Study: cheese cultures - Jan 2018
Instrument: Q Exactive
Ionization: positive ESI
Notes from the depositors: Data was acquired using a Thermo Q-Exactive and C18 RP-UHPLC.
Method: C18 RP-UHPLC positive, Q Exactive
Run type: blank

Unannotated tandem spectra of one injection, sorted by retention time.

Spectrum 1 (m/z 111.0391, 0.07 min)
  56.9652, 24
  70.9420, 100
  70.9580, 22
  77.9990, 6
  79.0180, 17
  87.0040, 68
  88.0042, 24
  88.0233, 13
  88.9524, 39
  88.9684, 9
  89.0017, 6
  96.0093, 12
  97.0096, 15
  106.9628, 9

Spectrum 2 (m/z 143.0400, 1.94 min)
  56.9652, 8
  60.9580, 5
  70.0128, 16
  78.9971, 5
  79.0180, 93
  84.9598, 94
  88.0232, 52
  97.0076, 20
  102.0129, 8
  102.9702, 17
  120.0235, 100
  120.9808, 7
  125.9864, 2
  143.0395, 3

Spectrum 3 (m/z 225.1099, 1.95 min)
  84.9599, 32
  101.9499, 14
  113.9636, 7
  115.9636, 7
  131.8617, 7
  137.9709, 8
  141.9586, 7
  143.9966, 11
  156.9756, 8
  160.9174, 6
  160.9864, 8
  162.0073, 48
  178.9587, 8
  225.1101, 100

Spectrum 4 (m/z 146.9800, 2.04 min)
  64.9276, 14
  64.9550, 3
  83.0130, 2
  88.9524, 3
  88.9685, 3
  97.0076, 14
  105.9538, 10
  122.0190, 18
  123.0225, 18
  123.9643, 100
  124.0148, 90
  128.9507, 15
  142.0253, 9
  146.9806, 8

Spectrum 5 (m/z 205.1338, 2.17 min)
  56.0441, 2
  72.9370, 3
  113.9636, 70
  116.0528, 9
  131.9740, 33
  154.9900, 4
  163.0978, 8
  164.0940, 2
  205.1333, 100

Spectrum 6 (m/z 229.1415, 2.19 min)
  63.0197, 2
  81.0699, 2
  168.0625, 3
  229.1410, 100

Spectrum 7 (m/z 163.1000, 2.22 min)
  82.0138, 13
  100.0243, 100
  113.9636, 6
  116.9658, 3
  118.0348, 33
  121.9568, 3
  122.0711, 4
  123.0401, 12
  139.9820, 11
  140.0298, 13
  140.9718, 7
  141.0506, 5
  163.0976, 44

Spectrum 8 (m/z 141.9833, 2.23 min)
  56.9652, 10
  60.9580, 2
  70.0128, 20
  72.9373, 3
  79.0180, 100
  88.0232, 51
  102.0338, 2
  113.9636, 3
  118.9673, 11
  120.0235, 4

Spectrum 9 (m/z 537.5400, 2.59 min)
  281.2948, 29
  282.2782, 100
  283.2831, 9
  299.3042, 23
  537.5364, 2

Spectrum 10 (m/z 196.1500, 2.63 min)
  72.9373, 18
  90.9476, 4
  113.9636, 100
  114.9654, 2
  131.9741, 51
  154.9901, 13

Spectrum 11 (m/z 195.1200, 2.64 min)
  72.9373, 16
  89.0597, 2
  90.9475, 4
  112.9666, 3
  113.9636, 100
  131.9741, 50
  139.1116, 4
  148.9769, 3
  154.9900, 11

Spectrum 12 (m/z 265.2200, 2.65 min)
  57.0703, 12
  69.0699, 13
  83.0857, 12
  95.0853, 21
  109.1012, 22
  111.0808, 13
  113.0959, 11
  121.1007, 14
  123.0800, 13
  135.1169, 15
  149.1326, 14
  151.1114, 14
  193.1586, 21
  265.2162, 100

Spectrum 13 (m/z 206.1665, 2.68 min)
  113.9636, 21
  114.9661, 9
  115.9640, 100
  116.9720, 4
  131.9741, 11
  132.9765, 5
  133.9745, 34
  154.9902, 3
  156.9906, 11
  165.1136, 4
  165.9909, 8
  184.0014, 13
  191.1428, 41
  192.1465, 3

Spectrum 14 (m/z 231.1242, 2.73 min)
  107.0605, 6
  133.1012, 6
  147.0797, 6
  148.0869, 23
  149.0709, 7
  149.0820, 19
  150.0665, 9
  172.0866, 12
  173.0712, 6
  174.1279, 6
  189.0771, 7
  189.1134, 32
  190.0976, 24
  231.1224, 100

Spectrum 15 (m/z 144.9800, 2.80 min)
  62.9294, 18
  103.9555, 13
  121.9661, 100
  144.9821, 14

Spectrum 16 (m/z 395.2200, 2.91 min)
  116.9719, 25
  116.9845, 27
  158.9953, 27
  173.0110, 53
  174.9894, 56
  177.0055, 36
  181.0520, 22
  187.0265, 23
  189.0052, 73
  203.0212, 21
  313.1673, 32
  331.1774, 100
  349.1884, 56
  354.1933, 23

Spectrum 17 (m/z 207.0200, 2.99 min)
  115.9640, 100
  116.9726, 4
  133.9745, 34
  156.9906, 11
  165.1135, 5
  165.9909, 8
  184.0014, 12
  207.0170, 2

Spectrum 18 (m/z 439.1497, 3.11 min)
  53.9373, 4
  64.9778, 6
  75.9212, 5
  83.9899, 4
  90.9764, 11
  95.0632, 5
  357.1469, 78
  358.1492, 8
  371.1624, 100
  372.1672, 12

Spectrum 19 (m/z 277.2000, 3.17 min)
  59.0496, 41
  61.0645, 5
  90.8879, 5
  90.9765, 100
  140.9731, 9
  222.2012, 5

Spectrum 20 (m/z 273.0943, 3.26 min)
  57.0451, 3
  124.0868, 4
  230.1416, 5
  233.0027, 4
  273.0940, 100

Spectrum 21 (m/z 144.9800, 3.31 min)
  62.9294, 16
  103.9555, 12
  121.9661, 100
  144.9820, 13

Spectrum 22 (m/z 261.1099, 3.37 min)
  74.0753, 10
  90.9763, 22
  221.1243, 12
  246.8797, 12
  261.1084, 100

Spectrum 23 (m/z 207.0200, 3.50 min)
  115.9640, 100
  116.9716, 4
  124.0870, 2
  133.9745, 36
  138.9800, 2
  148.0865, 2
  156.9906, 10
  165.1133, 6
  165.9909, 7
  166.0972, 2
  184.0014, 12
  207.0175, 3

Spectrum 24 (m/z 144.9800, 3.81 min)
  62.9294, 17
  103.9555, 10
  121.9661, 100
  144.9820, 13

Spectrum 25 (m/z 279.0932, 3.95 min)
  62.9818, 3
  90.9765, 20
  127.0481, 4
  219.0570, 16
  279.0925, 100

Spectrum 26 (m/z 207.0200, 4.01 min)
  115.9640, 100
  116.9725, 4
  133.9745, 36
  156.9905, 11
  165.1135, 5
  165.9909, 8
  184.0014, 13
  207.0174, 3

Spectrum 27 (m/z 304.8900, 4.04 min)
  64.9780, 5
  69.0142, 3
  90.9766, 100
  91.9149, 4
  92.0808, 4
  170.0301, 11
  236.9078, 3

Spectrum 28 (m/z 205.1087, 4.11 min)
  115.9640, 100
  116.9728, 4
  133.9745, 35
  156.9905, 11
  165.1134, 5
  165.9907, 8
  166.0976, 2
  184.0013, 12

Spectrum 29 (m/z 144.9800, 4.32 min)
  62.9294, 16
  103.9555, 12
  121.9660, 100
  144.9820, 13

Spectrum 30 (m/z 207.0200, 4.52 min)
  115.9640, 100
  116.9725, 4
  133.9745, 32
  156.9905, 10
  165.1135, 4
  165.9908, 6
  184.0013, 12
  207.0176, 2

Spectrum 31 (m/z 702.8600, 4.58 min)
  50.9401, 4
  70.9128, 4
  75.9237, 5
  90.9767, 46
  99.1339, 5
  129.0669, 5
  143.1414, 5
  158.9641, 59
  226.9510, 100
  287.2597, 5
  297.8506, 6
  349.0412, 5
  362.9274, 7

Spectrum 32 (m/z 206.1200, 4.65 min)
  58.0655, 2
  115.9640, 100
  116.0529, 3
  116.9720, 3
  133.9745, 35
  156.9906, 12
  165.1133, 4
  165.9910, 8
  166.0970, 2
  184.0014, 15
  206.1178, 4

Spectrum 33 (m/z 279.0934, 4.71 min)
  53.9107, 3
  80.0868, 4
  90.9767, 16
  144.0031, 4
  219.0571, 14
  227.2778, 4
  279.0931, 100

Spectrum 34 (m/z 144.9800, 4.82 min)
  62.9294, 16
  103.9555, 12
  121.9660, 100
  144.9820, 13

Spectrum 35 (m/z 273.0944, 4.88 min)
  72.0529, 3
  93.9494, 5
  94.0976, 4
  190.9714, 4
  273.0939, 100

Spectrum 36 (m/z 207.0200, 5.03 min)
  115.9640, 100
  116.9723, 4
  133.9745, 37
  138.9798, 2
  156.9906, 12
  165.1134, 7
  165.9907, 7
  166.0970, 2
  184.0014, 14
  207.0173, 2

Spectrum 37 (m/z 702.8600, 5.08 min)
  90.9765, 61
  116.0342, 4
  158.9639, 73
  226.9512, 100
  362.9288, 6
  418.2757, 5

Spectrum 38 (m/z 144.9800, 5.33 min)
  62.9294, 18
  103.9554, 12
  121.9660, 100
  144.9820, 12

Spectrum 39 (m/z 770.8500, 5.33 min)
  63.0332, 5
  90.9765, 56
  128.9651, 5
  158.9638, 74
  226.9515, 100
  362.9257, 9
  369.8839, 6
  372.1385, 7
  734.7498, 6

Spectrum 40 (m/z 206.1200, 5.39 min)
  58.0656, 4
  115.9640, 100
  116.0527, 3
  116.9719, 4
  133.9745, 37
  156.9906, 11
  165.1136, 5
  165.9909, 8
  184.0014, 13
  206.1173, 4

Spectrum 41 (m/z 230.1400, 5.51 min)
  118.9495, 7
  148.0867, 20
  149.0817, 4
  188.1175, 6
  189.1134, 14
  190.1214, 4
  230.1419, 100

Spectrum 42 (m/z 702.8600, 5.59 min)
  69.8941, 2
  71.0351, 2
  77.9441, 3
  90.9767, 49
  158.9641, 63
  226.9518, 100
  362.9252, 5
  485.3416, 3
  580.8113, 3
  660.8165, 3

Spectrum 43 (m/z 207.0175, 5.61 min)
  115.9641, 100
  116.9726, 5
  133.9746, 33
  148.0865, 3
  156.9906, 9
  165.1136, 7
  165.9912, 7
  166.0971, 3
  184.0013, 11
  207.0179, 3

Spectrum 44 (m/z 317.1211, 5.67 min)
  63.9735, 5
  64.0648, 5
  90.9768, 11
  102.8703, 7
  317.1195, 100

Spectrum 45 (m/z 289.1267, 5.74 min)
  106.0859, 4
  176.8762, 3
  193.0737, 3
  289.1248, 100

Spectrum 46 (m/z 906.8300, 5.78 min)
  90.9766, 42
  158.9641, 56
  226.9516, 100
  294.9382, 6
  362.9270, 13
  430.9139, 7

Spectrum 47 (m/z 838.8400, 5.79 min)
  90.9766, 44
  158.9640, 53
  226.9515, 100
  294.9385, 7
  362.9255, 15
  430.9134, 6

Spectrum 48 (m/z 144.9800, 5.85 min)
  62.9294, 18
  103.9555, 12
  121.9661, 100
  144.9821, 12

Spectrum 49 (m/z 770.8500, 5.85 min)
  90.9766, 50
  158.9641, 54
  226.9514, 100
  362.9266, 18
  430.9145, 3

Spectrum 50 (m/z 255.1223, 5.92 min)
  54.9023, 33
  57.0704, 45
  60.0449, 38
  69.0702, 65
  80.0154, 36
  83.0855, 46
  90.9476, 37
  95.0586, 41
  97.1010, 55
  117.9595, 75
  190.8711, 43
  208.8827, 100
  212.2374, 84

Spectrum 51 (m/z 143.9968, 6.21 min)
  56.9652, 12
  60.9580, 2
  70.0128, 23
  79.0180, 100
  81.0143, 2
  84.9597, 6
  88.0231, 38
  91.0278, 2
  102.0337, 2
  121.9660, 7
  122.0191, 12

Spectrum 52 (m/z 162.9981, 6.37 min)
  80.9312, 2
  80.9451, 6
  82.0139, 17
  84.9599, 2
  100.0243, 100
  116.9662, 12
  118.0349, 32
  121.9577, 15
  122.0710, 2
  123.0404, 12
  138.0339, 4
  139.9822, 33
  140.0298, 58
  140.9726, 6

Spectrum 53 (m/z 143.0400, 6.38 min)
  56.9652, 9
  60.9581, 3
  70.0128, 20
  79.0180, 100
  84.9598, 9
  88.0232, 43
  97.0076, 4
  120.0235, 18

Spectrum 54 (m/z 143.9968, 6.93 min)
  56.9653, 2
  78.9972, 3
  79.0180, 4
  84.9597, 100
  88.0231, 3
  97.0075, 14
  102.0128, 3
  102.9702, 19
  120.0235, 45
  120.9807, 7
  121.9660, 4
  122.0191, 74
  143.9966, 2

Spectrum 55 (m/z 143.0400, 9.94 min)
  56.9652, 5
  60.9580, 4
  60.9868, 2
  70.0128, 7
  78.9971, 4
  79.0180, 47
  84.9597, 94
  88.0231, 26
  97.0075, 19
  102.0129, 8
  102.9701, 19
  120.0235, 100
  120.9808, 6
  143.0397, 3

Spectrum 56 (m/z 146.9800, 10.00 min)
  55.9347, 4
  64.9276, 16
  64.9551, 4
  88.9525, 10
  97.0076, 18
  105.9540, 9
  119.0856, 3
  122.0190, 28
  123.0230, 13
  123.9643, 93
  124.0148, 100
  128.9506, 20
  142.0256, 11
  146.9807, 8

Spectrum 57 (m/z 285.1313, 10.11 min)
  86.9124, 6
  148.0038, 6
  164.9547, 6
  285.1299, 100

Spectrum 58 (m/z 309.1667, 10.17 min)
  50.9386, 3
  80.9480, 4
  90.9310, 4
  136.8690, 4
  150.8284, 4
  163.0737, 6
  169.0469, 7
  204.0644, 4
  227.0591, 19
  245.0692, 32
  263.0805, 20
  277.2538, 4
  298.3182, 4
  309.1657, 100

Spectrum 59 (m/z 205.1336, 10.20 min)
  72.9374, 12
  113.9636, 100
  116.0529, 8
  131.9742, 46
  149.0235, 3
  154.9899, 12
  163.0979, 3
  205.1335, 82

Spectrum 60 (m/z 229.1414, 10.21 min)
  83.1192, 2
  87.9330, 2
  229.1411, 100

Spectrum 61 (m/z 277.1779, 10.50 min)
  59.0496, 4
  62.0710, 3
  90.9766, 17
  235.1697, 8
  277.1770, 100

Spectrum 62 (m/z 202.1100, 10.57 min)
  70.9421, 5
  78.9307, 5
  111.9682, 100
  114.9564, 2
  119.9570, 32
  129.9788, 49
  132.9692, 8
  137.9674, 13
  152.9945, 17
  160.9837, 5
  161.0703, 2
  161.0819, 5
  178.9752, 2
  202.1109, 18

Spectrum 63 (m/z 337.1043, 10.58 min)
  69.0700, 4
  90.9765, 4
  103.0751, 5
  165.8935, 3
  218.8688, 5
  272.8681, 4
  276.8748, 5
  337.1046, 100

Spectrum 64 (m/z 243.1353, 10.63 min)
  57.0703, 7
  114.9563, 9
  132.9687, 18
  160.9638, 6
  173.0952, 8
  178.9595, 29
  178.9740, 7
  196.9698, 5
  198.2400, 5
  201.2051, 8
  243.1350, 100

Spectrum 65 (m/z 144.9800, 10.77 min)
  62.9294, 17
  103.9555, 12
  121.9661, 100
  144.9820, 12

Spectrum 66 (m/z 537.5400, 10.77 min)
  132.1431, 3
  280.8667, 3
  281.2947, 25
  282.2783, 100
  282.3072, 5
  283.2833, 5
  299.3058, 22
  418.4612, 4

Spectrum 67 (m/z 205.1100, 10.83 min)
  72.9373, 9
  90.9476, 2
  113.9636, 100
  114.9652, 2
  116.0528, 3
  131.9742, 50
  154.9901, 20
  163.0979, 4
  164.0819, 2
  205.1088, 5

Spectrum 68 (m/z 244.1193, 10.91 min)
  74.9371, 5
  116.9517, 46
  134.9623, 12
  157.9989, 5
  162.0661, 13
  178.9593, 10
  180.9547, 100
  198.9655, 7
  203.0929, 23
  203.1295, 8
  203.9705, 13
  244.1185, 54

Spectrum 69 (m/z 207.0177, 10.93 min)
  115.9641, 100
  116.9724, 4
  133.9746, 35
  148.0868, 2
  156.9907, 11
  165.1135, 5
  165.9909, 7
  184.0015, 14
  207.0174, 3

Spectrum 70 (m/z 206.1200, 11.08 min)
  58.0655, 4
  113.9637, 3
  115.9640, 100
  116.0529, 2
  116.9717, 3
  123.0439, 2
  124.0869, 2
  133.9745, 34
  148.0864, 2
  156.9907, 11
  165.1136, 6
  165.9910, 8
  184.0015, 13

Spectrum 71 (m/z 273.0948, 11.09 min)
  60.9039, 4
  149.0711, 5
  183.9374, 5
  198.8272, 5
  255.1691, 5
  273.0945, 100

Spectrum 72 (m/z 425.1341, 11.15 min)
  58.9275, 5
  64.9777, 7
  90.9766, 42
  241.9822, 8
  299.2445, 8
  320.0378, 7
  343.1325, 28
  357.1467, 100

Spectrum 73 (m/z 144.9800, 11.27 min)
  62.9294, 17
  103.9555, 12
  121.9660, 100
  144.9820, 12

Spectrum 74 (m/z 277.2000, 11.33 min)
  59.0496, 50
  90.9767, 100
  110.9341, 6
  140.9732, 14

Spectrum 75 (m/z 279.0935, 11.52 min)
  67.0435, 4
  90.9766, 17
  219.0571, 25
  279.0936, 100

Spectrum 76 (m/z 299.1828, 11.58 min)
  55.9532, 2
  90.9768, 4
  159.9438, 2
  162.9977, 12
  190.7810, 2
  253.1777, 5
  299.1828, 100

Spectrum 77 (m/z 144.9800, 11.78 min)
  62.9294, 17
  103.9556, 11
  121.9662, 100
  144.9822, 13

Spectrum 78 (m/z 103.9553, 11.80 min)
  52.9156, 19
  59.0608, 100
  60.0813, 23
  62.9295, 36

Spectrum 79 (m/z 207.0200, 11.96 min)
  115.9641, 100
  116.9725, 4
  133.9746, 35
  156.9906, 11
  165.1134, 5
  165.9910, 7
  184.0015, 11
  207.0177, 2

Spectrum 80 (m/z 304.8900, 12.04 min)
  64.9777, 4
  86.9985, 3
  90.9766, 100
  106.9192, 2
  170.0298, 11
  236.9068, 4
  295.8219, 3

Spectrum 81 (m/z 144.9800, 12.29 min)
  62.9294, 17
  103.9555, 11
  121.9661, 100
  144.9821, 12

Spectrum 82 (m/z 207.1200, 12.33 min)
  115.9641, 100
  116.9728, 4
  133.9746, 32
  148.0865, 2
  156.9908, 10
  165.1136, 5
  165.9911, 7
  184.0015, 11

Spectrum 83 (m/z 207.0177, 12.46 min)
  115.9641, 100
  116.9730, 4
  133.9746, 34
  148.0864, 2
  156.9907, 10
  165.1133, 5
  165.9910, 6
  166.0971, 2
  184.0014, 13

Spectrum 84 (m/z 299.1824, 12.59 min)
  162.9979, 8
  253.1773, 13
  272.0215, 2
  299.1826, 100

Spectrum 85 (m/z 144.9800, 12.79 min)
  62.9294, 17
  103.9555, 11
  121.9660, 100
  144.9820, 13

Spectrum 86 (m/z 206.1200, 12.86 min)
  58.0655, 2
  115.9640, 100
  116.0525, 3
  116.9718, 3
  133.9745, 34
  156.9906, 12
  165.1137, 5
  165.9909, 7
  184.0014, 13
  206.1174, 4

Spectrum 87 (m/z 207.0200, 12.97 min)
  115.9640, 100
  116.9725, 4
  133.9745, 37
  138.9796, 2
  156.9906, 11
  165.1134, 7
  165.9908, 8
  166.0974, 3
  184.0014, 13
  207.0176, 3

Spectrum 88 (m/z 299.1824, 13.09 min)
  59.0499, 2
  60.8938, 2
  90.9763, 3
  93.9339, 2
  108.1339, 2
  116.1346, 2
  162.9977, 11
  213.7716, 2
  253.1763, 11
  299.1824, 100

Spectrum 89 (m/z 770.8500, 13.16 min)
  90.9765, 47
  110.9328, 5
  158.9642, 51
  226.9516, 100
  362.9257, 8
  502.4688, 6

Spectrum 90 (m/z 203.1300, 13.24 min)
  63.9379, 3
  93.1135, 4
  117.9147, 4
  121.0758, 19
  122.0706, 4
  160.0994, 4
  161.1075, 7
  162.1021, 30
  162.9982, 7
  163.0855, 9
  163.0976, 10
  186.1026, 26
  187.0978, 6
  203.1310, 100

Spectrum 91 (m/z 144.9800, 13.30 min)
  62.9294, 18
  103.9554, 12
  121.9660, 100
  144.9820, 12
